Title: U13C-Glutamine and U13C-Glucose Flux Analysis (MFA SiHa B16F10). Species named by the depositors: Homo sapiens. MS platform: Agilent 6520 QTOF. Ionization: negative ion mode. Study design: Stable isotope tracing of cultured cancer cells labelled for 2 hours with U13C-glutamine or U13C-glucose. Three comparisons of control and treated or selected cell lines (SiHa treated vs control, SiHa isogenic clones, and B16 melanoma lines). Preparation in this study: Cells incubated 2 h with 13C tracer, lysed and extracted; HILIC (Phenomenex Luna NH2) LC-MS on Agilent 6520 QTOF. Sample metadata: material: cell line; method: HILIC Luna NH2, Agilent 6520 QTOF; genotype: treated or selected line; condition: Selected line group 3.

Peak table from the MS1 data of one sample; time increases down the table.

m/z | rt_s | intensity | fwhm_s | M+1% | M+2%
304.067 | 585 | 1.6e3 | 10 | - | -
346.093 | 585 | 1.4e3 | 44 | - | -
297.028 | 585 | 1.1e3 | 33 | - | -
334.061 | 586 | 2.5e3 | 45 | - | -
290.069 | 586 | 1.4e3 | 18 | - | -
782.564 | 587 | 2.8e3 | 83 | - | -
513.159 | 587 | 1.2e3 | 27 | - | -
275.049 | 587 | 1.1e3 | 14 | - | -
305.072 | 587 | 1.1e3 | 32 | - | -
329.092 | 588 | 3.7e3 | 81 | - | -
259.920 | 588 | 2.4e3 | 42 | - | -
314.093 | 588 | 1.5e3 | 16 | - | -
278.112 | 589 | 3.7e3 | 44 | - | -
816.602 | 589 | 3.0e3 | 57 | - | -
198.953 | 589 | 2.4e3 | 34 | - | -
390.127 | 589 | 1.8e3 | 62 | - | -
333.092 | 589 | 1.7e3 | 31 | - | -
329.921 | 589 | 1.6e3 | 48 | - | -
313.907 | 589 | 1.4e3 | 36 | - | -
380.905 | 589 | 1.2e3 | 51 | - | -
248.044 | 590 | 3.5e3 | 30 | - | -
388.130 | 590 | 3.5e3 | 61 | - | -
257.923 | 590 | 3.0e3 | 45 | - | -
328.150 | 590 | 2.5e3 | 48 | - | -
315.108 | 590 | 1.8e3 | 25 | - | -
312.092 | 590 | 1.4e3 | 23 | - | -
239.068 | 591 | 3.6e3 | 15 | - | -
311.911 | 591 | 1.6e3 | 36 | - | -
383.113 | 591 | 1.5e3 | 38 | - | -
331.102 | 592 | 3.6e3 | 36 | - | -
336.897 | 592 | 1.6e3 | 42 | - | -
303.077 | 592 | 1.4e3 | 67 | - | -
262.056 | 592 | 1.3e3 | 72 | - | -
276.049 | 593 | 1.8e3 | 27 | - | -
374.136 | 593 | 1.3e3 | 37 | - | -
334.057 | 594 | 2.6e3 | 29 | - | -
276.932 | 594 | 2.1e3 | 20 | - | -
317.097 | 594 | 1.9e3 | 29 | - | -
372.134 | 594 | 1.8e3 | 34 | - | -
331.918 | 594 | 1.7e3 | 54 | - | -
